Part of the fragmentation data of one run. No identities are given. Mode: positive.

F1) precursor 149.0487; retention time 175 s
#Ion m/z	int
105.0337	10000
95.0528	1346
108.0346	1178
90.8997	976
131.0903	841
130.0853	774
77.0402	741
126.9721	707
131.0132	707
113.9629	572

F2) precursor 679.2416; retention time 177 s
#Ion m/z	int
365.1345	10000
337.1065	6118
366.1385	1434
243.1067	865
338.1051	865
262.0294	675
278.0034	675
301.1703	654
501.9474	654
546.6179	633
467.2023	591
265.0161	570
367.1360	570
613.9975	570
162.0616	548
267.0485	548
441.2077	548
500.0880	548

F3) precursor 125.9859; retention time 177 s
#Ion m/z	int
84.9585	10000
108.0471	5215
120.9647	1643
85.9572	1428

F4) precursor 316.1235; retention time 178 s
#Ion m/z	int
149.0596	10000
105.0322	1422
150.0629	1079

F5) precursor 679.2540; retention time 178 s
#Ion m/z	int
365.1360	10000
337.1028	4895
366.1466	2246
338.1117	937
413.0390	630
257.0161	598
351.1707	598
367.1348	598
656.2244	565
212.9250	533
410.8435	533
619.1579	533
177.0576	517
275.1213	517
429.1271	517
524.8632	501
317.0524	485
343.1642	436

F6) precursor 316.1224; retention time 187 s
#Ion m/z	int
149.0597	10000
150.0637	1356
105.0336	1109

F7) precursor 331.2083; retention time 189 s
#Ion m/z	int
331.2086	10000
149.0590	9248
150.0613	668
105.0348	562
329.2003	562
151.0972	307
329.1435	296

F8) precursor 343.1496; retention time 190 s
#Ion m/z	int
163.0740	10000
164.0780	1605
237.0654	1271
105.0359	1237
283.1422	1137
315.0553	1137
270.9019	1104
249.0626	1003
104.9986	970
277.0628	970
284.0954	903
291.0413	870
106.0340	836
137.0886	836
179.0053	769
201.0992	769
199.0612	736
265.0351	736

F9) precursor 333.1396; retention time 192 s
#Ion m/z	int
149.0587	10000
150.0651	1538
331.2053	1462
255.1107	697
301.1135	651
267.0527	379
179.0040	371
151.0687	349
105.0199	326

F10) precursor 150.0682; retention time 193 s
#Ion m/z	int
105.0345	10000
109.0995	2183
137.0263	2042
119.0164	1972
106.0460	1832
128.0204	1690
115.0732	1127
147.9883	1127

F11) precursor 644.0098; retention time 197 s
#Ion m/z	int
644.0117	10000
378.9575	1174
500.9933	1174
641.0104	978
315.1354	929
365.0697	929
367.2151	905
249.0807	880
337.1011	782
150.0648	758
331.2264	758
592.9432	758
333.0800	734
439.3128	734
620.9326	734
318.1703	709
544.3822	709
146.0574	685

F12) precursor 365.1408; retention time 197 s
#Ion m/z	int
339.8682	10000
245.1945	8096
169.0894	6663
233.9767	6427
171.0862	6191
111.0821	5949
300.8657	5949
363.1661	5949
244.0831	5713
325.1364	5713
323.1535	5475
226.8500	5236
296.9559	5000
99.0424	4761
247.0169	4761
287.0448	4522
175.1254	4284
261.0270	4048

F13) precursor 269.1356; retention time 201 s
#Ion m/z	int
269.1355	10000
214.0336	1206
210.0537	1016
133.0324	889
257.0696	889
247.1017	857
196.0777	825
229.0973	730
178.9597	698
211.1328	667
258.0755	603

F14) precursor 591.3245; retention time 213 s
#Ion m/z	int
343.1655	10000
591.3164	8110
345.1772	3718
344.1758	2019
267.0533	1763
225.1326	1731
470.2602	1538
551.5016	1378
346.1809	1346
468.2447	1346
343.1177	1186
177.0659	1122
240.9897	1089
197.0469	1058
210.0997	961
239.1568	961
381.9233	961
461.7404	961

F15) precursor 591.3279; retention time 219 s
#Ion m/z	int
343.1607	10000
344.1724	3833
345.1846	3567
591.3255	2842
470.2693	2573
466.2358	1770
467.2384	1689
271.1414	1340
211.1260	1260
407.0543	1260
285.1680	1234
337.1080	1072
351.9598	1072
152.0678	992
527.9686	938
346.0517	911
517.5783	885
226.1365	858

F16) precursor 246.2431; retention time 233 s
#Ion m/z	int
246.2401	10000
215.0214	1013
106.0847	841
124.0882	707
229.9893	612
174.0655	574
193.0533	574
131.0740	535
109.0969	478
186.9711	440
146.0573	402
178.0182	402
185.2084	402
206.9920	382
228.2341	382
228.0555	363
222.0357	344

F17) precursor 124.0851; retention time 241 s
#Ion m/z	int
124.0860	10000
119.0178	990
120.9834	580

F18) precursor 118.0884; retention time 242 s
#Ion m/z	int
118.0865	10000
98.0154	527
96.9953	454
76.9363	345

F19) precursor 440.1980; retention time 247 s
#Ion m/z	int
177.0535	10000
178.0614	1422
145.0258	1168
149.0567	807
376.7018	786
214.1764	764
399.0735	743
184.0731	701
308.0624	701
243.0168	679
392.0405	679
147.0720	658
176.9721	616
341.2149	616
354.9920	616
153.0956	594
230.1149	594
337.1135	594

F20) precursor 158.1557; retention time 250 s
#Ion m/z	int
158.1534	10000
116.0043	1092
148.0333	956
138.0000	922
102.0731	614
141.9853	546

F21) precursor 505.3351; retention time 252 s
#Ion m/z	int
505.3351	10000
243.0061	497
389.2761	460
132.9275	447
478.1417	447
503.3282	447
373.0837	422
337.1134	398
377.1570	360
282.9981	348
365.9680	348
159.0078	335
395.4833	323
503.1747	323
376.0212	311
423.4857	311
496.7403	311
131.0851	298

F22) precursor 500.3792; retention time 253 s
#Ion m/z	int
483.3512	10000
500.3731	7617
175.1314	5830
484.3582	3906
117.0914	3376
233.1735	3047
280.0813	2384
371.0787	2384
291.2193	2119
309.2267	2053
310.0509	2053
355.0725	2053
115.0757	1987
247.9250	1920
440.1381	1920
315.0824	1722
437.2101	1722
169.0073	1655

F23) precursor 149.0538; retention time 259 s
#Ion m/z	int
105.0335	10000
106.0374	1742
122.0810	1542
102.9664	1244
77.0416	1194
122.0177	1045

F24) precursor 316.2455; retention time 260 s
#Ion m/z	int
149.0599	10000
150.0639	1467
316.2455	1313
105.0336	1273
85.0261	598
258.1741	307

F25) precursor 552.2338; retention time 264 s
#Ion m/z	int
529.2123	10000
413.2314	2466
531.2166	2396
530.2197	1493
176.1505	1459
511.1142	1250
430.2339	1180
265.0245	1111
467.1819	1111
163.1528	1077
444.4675	1077
511.2077	1077
407.0752	1042
454.2975	1007
531.8214	1007
308.0977	972
347.1369	972
493.2032	972

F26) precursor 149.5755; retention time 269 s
#Ion m/z	int
105.0337	10000
122.0219	5474
104.0092	4946
132.0033	3894
136.9338	3264
135.0155	2527
128.0165	2421
121.0300	2316
117.0426	2211
132.0990	2211
146.0284	2000

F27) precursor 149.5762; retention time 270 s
#Ion m/z	int
105.0328	10000
122.0064	994
132.0425	884
110.0540	635
95.0489	608
123.0627	525
98.9738	497
123.9895	442

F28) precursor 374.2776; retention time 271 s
#Ion m/z	int
355.2633	10000
356.2666	3230
374.2773	961
239.1798	889
245.1537	780
254.2039	692
159.1162	634
337.2523	632
199.1496	608
213.1632	597
227.1782	491
145.1023	486
357.2700	422
227.1456	364
185.1303	335
133.1025	334
209.1327	318
161.1305	302

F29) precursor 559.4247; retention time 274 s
#Ion m/z	int
117.0903	10000
233.1796	5386
542.3987	4153
541.3991	3999
175.1270	3691
337.1011	3308
515.2367	3076
241.0509	2847
187.0936	2769
427.0670	2693
289.0348	2230
447.4543	2153
243.0767	2076
111.1052	2000
208.0839	2000
418.9460	2000
508.3945	2000
559.4205	2000

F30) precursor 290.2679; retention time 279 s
#Ion m/z	int
290.2662	10000
242.2477	1494
122.0793	992
254.9971	447
82.9419	405
163.1104	363
218.0421	349
168.0983	335
99.9903	321
243.1829	321
139.0061	307
162.0062	279
246.2486	237
261.0170	223
272.0368	223
274.0401	223

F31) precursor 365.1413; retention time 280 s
#Ion m/z	int
365.1368	10000
123.0621	511
245.0698	451
128.9504	428
281.9042	356
166.9867	333
287.1585	321
154.0148	309
200.1203	309
322.1764	309
217.1182	297
324.9873	297
110.0686	285
175.1043	285
345.2813	285
245.9963	261
267.0461	261
116.0676	249

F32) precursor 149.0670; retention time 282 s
#Ion m/z	int
105.0320	10000
130.0868	2801
106.0313	2000
132.0074	1400
121.1002	1150
110.0837	950

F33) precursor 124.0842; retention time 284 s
#Ion m/z	int
124.0863	10000
80.0451	707
84.9577	624
99.9470	457

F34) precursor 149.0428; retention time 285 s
#Ion m/z	int
105.0344	10000
106.0395	4384
125.0072	3149
132.0972	3013

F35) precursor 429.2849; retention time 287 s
#Ion m/z	int
429.2805	10000
320.3492	1025
407.0603	940
115.0399	912
344.0885	912
218.0685	854
293.2161	854
252.9148	826
334.8890	769
206.1142	712
261.0415	712
120.0800	684
99.9908	656
225.0371	656
137.9191	627
384.1420	627
411.1316	627
201.1270	598

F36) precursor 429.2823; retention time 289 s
#Ion m/z	int
429.2812	10000
145.1106	1094
377.1876	1003
336.9404	942
365.1136	942
299.9451	912
131.0840	881
391.2233	851
149.0584	821
196.1116	821
305.1259	821
335.1307	821
342.0375	760
308.9886	699
324.9903	699
111.0829	669
117.0660	669
159.8374	669

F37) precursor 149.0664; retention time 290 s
#Ion m/z	int
105.0342	10000
106.0343	1418
95.0443	1073
78.0407	900

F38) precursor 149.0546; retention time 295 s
#Ion m/z	int
105.0322	10000
77.0398	1416
85.0830	1327
118.0387	1239

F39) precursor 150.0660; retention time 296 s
#Ion m/z	int
150.0684	10000
105.0323	9850
128.0047	4850
132.0036	3382
146.9977	3382

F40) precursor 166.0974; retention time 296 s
#Ion m/z	int
166.0950	10000
124.0852	7476
84.9600	4426
148.0802	1639
143.0753	1246
131.0514	1115
150.0689	1115
143.0560	1049
145.0037	1016
84.0488	984
102.9691	918
125.0719	688
125.9862	688
105.0667	623
143.9978	623
147.9841	557

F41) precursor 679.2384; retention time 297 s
#Ion m/z	int
365.1374	10000
337.1105	2793
366.1372	2290
365.1005	1368
450.4550	1006
458.2130	894
503.6723	894
101.0636	838
160.9356	838
389.9377	810
285.0605	782
300.1348	782
504.7812	782
230.9313	726
186.0735	698
351.9604	698
215.9207	670
601.7662	670

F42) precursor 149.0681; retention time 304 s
#Ion m/z	int
105.0335	10000
134.0334	1159
83.0838	1050
126.0309	978
106.0328	906
130.0078	869

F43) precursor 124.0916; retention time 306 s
#Ion m/z	int
90.9491	10000

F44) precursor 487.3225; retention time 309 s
#Ion m/z	int
487.3243	10000
429.2097	2118
337.1023	1588
159.0068	1559
162.1112	1412
445.0390	1059
333.1237	1000
124.0161	970
326.1399	970
389.1456	941
133.0089	853
117.0718	823
276.9789	823
412.1893	823
419.0628	823
443.1786	794
473.2819	794
481.7685	794

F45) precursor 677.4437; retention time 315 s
#Ion m/z	int
365.1376	10000
677.4510	7349
337.1039	5898
366.1352	2441
605.1498	1013
384.0001	961
644.6422	909
312.3054	883
674.5114	857
128.9509	831
160.9528	831
191.1064	831
258.9374	831
480.4300	805
538.1113	805
528.9077	753
615.4924	753
142.9352	728

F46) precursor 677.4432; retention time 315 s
#Ion m/z	int
365.1396	10000
677.4467	6255
337.1032	4297
366.1401	3103
238.9748	1122
272.1517	1050
547.3666	955
473.2775	907
447.2898	859
117.0976	716
136.0083	716
265.8873	692
143.0882	668
296.8456	668
572.2696	668
532.2014	645
145.0078	620
293.1765	620

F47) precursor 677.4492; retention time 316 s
#Ion m/z	int
337.1075	10000
677.4461	7739
365.1375	7246
366.1358	1543
538.5162	1460
657.4843	1102
365.2074	1074
368.1523	1047
205.7845	992
338.1160	964
128.1053	881
621.1041	854
639.4808	854
126.0891	826
554.3496	799
117.0283	771
574.4445	744
122.9378	688

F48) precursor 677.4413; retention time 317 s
#Ion m/z	int
365.1350	10000
677.4485	5312
337.1042	4478
366.1364	3254
337.0753	2000
295.1585	1224
538.5132	1194
641.1831	1134
617.0300	1075
339.1062	1015
366.0616	985
375.0373	985
674.5134	955
497.4223	925
560.9788	925
654.3683	925
367.1333	895
447.9348	895

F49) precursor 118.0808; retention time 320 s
#Ion m/z	int
116.5379	10000
116.5119	7498

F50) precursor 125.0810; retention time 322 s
#Ion m/z	int
102.9574	10000
84.0570	8695
84.0415	6957

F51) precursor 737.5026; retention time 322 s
#Ion m/z	int
737.5024	10000
184.0713	497
375.2509	386
109.1010	317
669.3511	309
734.5641	292
562.5553	275
523.7753	266
120.0677	257
449.4369	249
227.0085	214
406.0840	214
415.9522	214
117.0916	206
234.0497	206
330.8485	206
407.0491	206
439.0503	206

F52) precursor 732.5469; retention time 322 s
#Ion m/z	int
732.5446	10000
197.0520	5933
117.0889	3813
715.5184	3560
554.1506	3052
691.0646	2627
716.5289	2627
349.0380	2457
175.1275	2373
232.0287	2288
363.0560	2288
509.0511	2288
416.1472	2203
263.2355	2119
184.0723	2034
387.0056	2034
439.2302	2034
131.0693	1864

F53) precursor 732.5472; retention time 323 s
#Ion m/z	int
732.5500	10000
117.0911	4194
184.0718	2126
115.0807	2069
158.0192	2069
541.1800	2012
349.2607	1840
181.0817	1724
547.3411	1666
418.2182	1609
730.0570	1609
478.0749	1552
349.2017	1494
365.1411	1494
549.1754	1494
715.5194	1494
233.1787	1437
242.9921	1437

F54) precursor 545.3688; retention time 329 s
#Ion m/z	int
545.3660	10000
162.1156	1501
503.3230	1501
515.6096	1470
344.9646	1118
527.3356	1118
528.4761	1118
232.0699	1086
233.0861	1022
407.0553	1022
418.8843	991
443.0466	958
122.1023	895
198.9620	895
226.9465	895
354.9246	895
489.5326	895
540.8563	895

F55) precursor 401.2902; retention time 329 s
#Ion m/z	int
399.3138	10000
366.9970	6217
357.9876	5138
355.2064	4867
267.9382	4731
341.1713	4731
399.0806	4461
115.9302	4325
168.1036	4325
244.8727	4057
395.2657	4057
156.0478	3650
226.9822	3650
285.0684	3515
174.1326	3379
379.0230	3244
126.0884	3108
235.9277	3108

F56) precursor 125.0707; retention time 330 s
#Ion m/z	int
84.9579	10000
83.0588	4193
84.0776	2689

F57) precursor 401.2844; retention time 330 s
#Ion m/z	int
401.2879	10000
399.3050	2117
378.0013	777
105.0693	583
178.1367	563
358.0058	563
384.3074	563
105.0329	544
112.1103	544
346.9918	544
219.1721	524
366.2905	524
377.7468	505
187.0236	486
303.0916	486
358.8788	466
197.0155	446
293.2093	446

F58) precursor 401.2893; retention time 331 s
#Ion m/z	int
401.2899	10000
399.3064	2008
399.3418	1042
149.0578	852
231.7419	682
335.9837	644
109.0984	587
399.6920	587
192.9234	568
94.0700	530
221.0557	530
371.7245	511
133.0488	474
271.0948	474
399.2168	454
261.0583	435
381.2610	435
216.8934	417

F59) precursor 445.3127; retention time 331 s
#Ion m/z	int
445.3132	10000
443.3403	1605
137.0602	1171
300.0165	1171
358.9761	1070
217.1427	970
411.1976	970
245.0340	936
391.2210	936
107.0677	870
149.0582	870
301.0260	870
326.0073	870
405.1359	870
151.1091	803
225.9249	803
282.1809	803
340.1962	803

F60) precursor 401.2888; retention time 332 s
#Ion m/z	int
401.2888	10000
399.3084	1936
133.0597	903
330.9155	882
116.0347	839
242.0237	753
345.9747	753
383.0531	731
98.1070	688
355.9760	688
258.0090	667
336.2650	645
202.0079	624
134.0606	559
263.0810	559
300.2752	538
177.1656	495
219.0460	495

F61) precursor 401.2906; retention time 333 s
#Ion m/z	int
401.2850	10000
399.3081	2866
399.0821	889
227.1061	822
134.0572	733
259.0868	689
177.0164	645
133.0622	600
371.0783	600
208.1102	578
329.1407	533
197.1373	489
215.0271	489
333.9419	467
354.0085	467
243.9279	444
257.9700	444
353.9009	444

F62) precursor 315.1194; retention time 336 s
#Ion m/z	int
149.0595	10000
105.0329	1328
150.0637	1041
313.2382	881

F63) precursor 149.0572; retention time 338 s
#Ion m/z	int
149.0602	10000
105.0332	2886
145.0049	458
135.0493	412
96.0516	367
126.9680	321

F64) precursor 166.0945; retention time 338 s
#Ion m/z	int
166.0973	10000
124.0867	6519
84.9599	2849
143.9961	1677
125.0608	918
162.0086	886
151.1047	854
125.9865	759
150.0761	696
126.0610	570
122.0792	538

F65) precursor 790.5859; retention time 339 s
#Ion m/z	int
790.5869	10000
117.0928	5366
299.8927	4268
410.8320	4146
759.5317	4146
183.1460	3779
475.2347	3779
478.9800	3779
168.0387	3660
261.0996	3538
321.9458	3416
202.0479	3293
227.0821	3293
343.0620	3293
561.0096	3171
687.4827	3171
184.0708	3049
225.0332	3049

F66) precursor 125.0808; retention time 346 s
#Ion m/z	int
125.0805	10000
84.9599	2514
115.9695	1283

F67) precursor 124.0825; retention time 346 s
#Ion m/z	int
84.9567	10000

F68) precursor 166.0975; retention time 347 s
#Ion m/z	int
166.0981	10000
124.0869	6152
83.0649	1005
125.0879	931
143.9966	858
82.0309	833
112.9655	588
138.0970	588
80.9471	466
153.0446	441
84.9645	392

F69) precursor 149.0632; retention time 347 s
#Ion m/z	int
105.0340	10000
131.0194	2255

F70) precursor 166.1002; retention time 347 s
#Ion m/z	int
166.0980	10000
124.0867	9141
84.9589	1091
125.0854	987
120.9782	935
128.9768	883
162.0118	805
133.0243	779
149.9492	753
124.0644	728
123.0790	675
143.9961	598
149.0771	598
152.0379	598
81.0414	442

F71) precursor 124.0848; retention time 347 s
#Ion m/z	int
124.0867	10000
114.9637	385
113.9611	261
100.9456	211

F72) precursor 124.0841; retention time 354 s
#Ion m/z	int
124.0872	10000
123.0898	1132
123.0517	401
123.9970	387

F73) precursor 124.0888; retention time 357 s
#Ion m/z	int
124.0870	10000
83.0595	854
84.9590	608
95.0862	493
84.0414	427

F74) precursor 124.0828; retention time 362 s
#Ion m/z	int
80.9069	10000
84.9584	7777
83.0578	6665

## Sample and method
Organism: Homo sapiens
Mass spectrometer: impact
Method: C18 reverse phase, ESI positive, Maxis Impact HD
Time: day 0
Clinical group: healthy
Extract: ethanol-water (9:1)
Material: feces
Study: Malawi Legume Study
Accession: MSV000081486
